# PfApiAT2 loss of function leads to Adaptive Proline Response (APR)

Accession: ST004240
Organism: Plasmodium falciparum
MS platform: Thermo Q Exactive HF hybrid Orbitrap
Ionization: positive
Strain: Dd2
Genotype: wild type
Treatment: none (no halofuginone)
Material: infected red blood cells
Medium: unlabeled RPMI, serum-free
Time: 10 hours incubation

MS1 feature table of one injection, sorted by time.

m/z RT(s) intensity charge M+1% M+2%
577.518 337 9.5e5 1 40 10
575.503 337 5.4e5 1 37 -
79.612 337 9.3e5 - - -
79.724 337 3.7e5 - - -
79.611 337 2.7e5 - - -
137.045 337 4.2e5 - - -
79.612 338 8.2e5 - - -
573.487 338 2.9e5 - - -
79.388 338 4.5e5 - - -
704.521 338 1.8e6 1 43 11
702.505 338 7.8e5 1 36 -
700.489 339 3.7e5 1 56 -
118.065 339 6.8e5 - - -
688.489 339 1.5e6 1 41 -
344.227 339 6.1e5 1 14 -
339.288 340 2.2e6 1 23 -
686.474 340 9.6e5 1 39 -
74.096 340 1.4e6 - - -
108.081 340 7.0e5 - - -
330.299 340 4.1e5 - - -
337.273 341 4.3e5 1 26 -
662.474 341 5.0e5 1 35 28
338.341 341 4.9e5 - - -
782.494 341 3.9e5 - - -
124.087 342 2.1e6 - - -
619.184 342 3.8e5 - - -
187.218 342 5.0e5 - - -
362.341 342 3.5e5 1 32 -
603.533 342 3.0e5 1 38 -
785.513 343 5.3e5 - - -
786.525 343 2.1e6 1 49 -
384.114 343 5.8e5 1 19 -
614.179 344 1.7e6 - - -
790.555 344 1.5e6 1 44 -
784.510 344 1.2e6 - - -
675.222 344 4.1e5 1 35 -
349.292 344 3.4e5 - - -
721.228 344 1.2e6 1 39 16
583.323 344 8.9e5 1 40 -
298.346 344 7.2e5 1 33 -
571.427 344 5.1e5 2 55 -
217.107 344 3.1e5 - - -
632.170 344 3.0e5 - - -
187.218 344 9.6e5 1 18 -
760.509 344 7.0e5 - - -
328.320 344 6.4e5 - - -
732.550 344 6.3e5 1 48 -
256.299 344 6.0e5 1 20 -
621.414 344 5.0e5 1 31 -
763.528 344 4.9e5 - - -
314.340 344 4.8e5 1 20 -
335.291 344 4.1e5 - - -
601.333 344 3.3e5 - - -
326.304 344 3.1e5 - - -
409.408 344 8.1e5 - - -
761.512 345 3.8e5 - - -
712.202 345 3.3e5 - - -
407.411 345 2.8e6 1 28 -
188.228 345 2.4e6 - - -
348.288 345 1.2e6 - - -
314.304 345 7.4e5 - - -
83.576 345 7.2e5 - - -
86.095 345 4.0e5 - - -
146.081 345 3.5e5 - - -
758.492 345 2.8e5 - - -
338.340 345 2.7e5 - - -
762.525 346 1.4e6 - - -
186.214 346 1.0e6 - - -
118.065 346 8.4e5 - - -
581.307 346 4.2e5 - - -
74.096 346 1.6e6 - - -
369.427 346 1.3e6 - - -
697.209 346 6.0e5 1 42 37
87.055 346 3.2e5 - - -
713.197 346 2.7e5 - - -
137.045 346 4.3e5 - - -
124.087 347 2.8e6 - - -
615.180 347 1.3e6 - - -
711.199 347 7.4e5 - - -
626.366 347 5.4e5 1 44 -
286.310 347 1.0e6 1 16 -
350.304 347 7.1e5 1 29 -
674.133 347 4.5e5 1 45 -
555.291 348 3.8e5 - - -
270.315 348 2.5e6 1 19 -
284.318 348 4.5e5 - - -
651.144 348 3.3e5 - - -
340.393 348 1.1e6 - - -
163.133 348 1.2e6 - - -
244.263 348 8.2e5 - - -
108.081 348 7.7e5 - - -
360.374 348 7.6e5 1 10 -
229.271 349 4.8e5 - - -
316.320 349 2.3e6 1 23 -
326.377 349 6.5e5 - - -
372.243 349 5.0e5 1 29 -
214.079 349 3.1e5 - - -
341.396 349 2.9e5 - - -
112.051 350 3.6e5 - - -
286.337 350 1.2e6 - - -
330.300 350 6.6e5 1 26 -
124.087 351 2.6e6 - - -
684.162 351 4.2e5 - - -
358.227 351 3.3e5 1 30 -
131.162 351 1.4e6 - - -
74.096 351 1.7e6 - - -
101.071 351 6.1e5 1 8 -
636.422 351 3.7e5 1 42 -
312.362 351 1.0e6 1 23 -
303.308 351 8.8e5 - - -
272.294 351 5.1e5 - - -
634.407 352 3.3e5 - - -
83.060 352 3.5e5 - - -
200.237 352 2.8e6 1 14 -
203.220 352 9.3e5 - - -
593.441 352 4.6e5 2 61 -
74.096 353 2.1e6 - - -
289.263 354 6.3e5 - - -
87.055 354 3.0e5 - - -
348.289 354 1.1e6 1 32 -
118.065 354 8.4e5 - - -
430.388 354 7.2e5 1 26 -
198.128 354 4.9e5 - - -
402.393 355 1.6e6 1 30 6
388.253 355 1.2e6 - - -
608.391 355 8.1e5 1 44 -
393.209 355 5.7e5 - - -
697.209 355 5.0e5 1 32 32
187.218 355 1.0e6 1 19 -
231.170 355 3.6e5 - - -
621.415 356 7.9e5 1 36 -
670.393 356 3.0e5 - - -
402.357 356 6.2e5 - - -
459.488 356 3.9e5 - - -
86.096 356 4.7e5 - - -
131.930 356 2.8e5 - - -
108.081 357 7.0e5 - - -
172.956 357 3.9e5 - - -
102.128 357 2.9e5 - - -
186.214 357 1.9e6 - - -
244.263 358 6.5e5 - - -
558.318 358 8.1e5 1 23 -
187.218 358 7.8e5 - - -
374.362 358 3.0e5 - - -
159.030 359 3.7e5 - - -
284.318 359 3.1e5 - - -
266.074 359 2.1e6 - - -
217.154 359 7.9e5 1 15 -
746.568 359 3.8e5 1 53 -
615.453 359 3.4e5 - - -
487.178 359 6.6e5 1 23 -
509.160 359 6.1e5 1 19 -
284.314 359 4.1e5 - - -
556.302 359 3.9e5 - - -
284.347 359 3.1e5 - - -
367.237 359 2.8e5 - - -
554.286 359 2.6e5 - - -
74.096 360 2.2e6 - - -
530.287 360 1.8e6 1 24 7
303.140 360 1.4e6 - - -
274.274 360 8.0e5 1 19 -
130.154 360 5.3e5 - - -
615.955 360 3.2e5 - - -
200.201 361 5.0e5 - - -
83.060 361 4.6e5 - - -
256.299 361 8.2e5 1 21 -
147.076 361 2.0e6 - - -
697.209 361 1.2e6 1 34 28
711.200 361 8.0e5 1 47 42
172.956 361 7.3e5 - - -
131.930 361 6.4e5 - - -
164.091 361 5.5e5 - - -
652.149 361 4.7e5 - - -
651.144 361 4.6e5 - - -
104.107 361 4.3e5 - - -
239.106 361 3.4e5 - - -
674.133 361 3.3e5 1 52 -
113.964 361 3.3e5 - - -
174.953 361 2.7e5 - - -
74.096 362 2.5e6 - - -
338.341 362 9.4e5 1 30 -
760.583 362 6.9e5 - - -
638.571 362 4.3e5 - - -
718.536 362 3.9e5 1 41 -
612.555 362 3.6e5 - - -
508.303 362 3.5e5 1 25 -
369.351 362 3.0e5 - - -
218.211 363 3.5e5 - - -
187.218 363 5.5e5 - - -
353.222 363 3.8e5 1 31 -
230.140 363 1.7e6 1 15 -
295.287 363 5.3e5 - - -
298.310 364 9.2e5 - - -
328.320 364 2.7e5 - - -
186.230 364 1.1e6 - - -
187.218 364 4.9e5 - - -
244.104 364 2.9e5 - - -
74.096 364 2.4e6 - - -
203.139 364 2.3e6 1 10 -
98.512 364 3.4e5 - - -
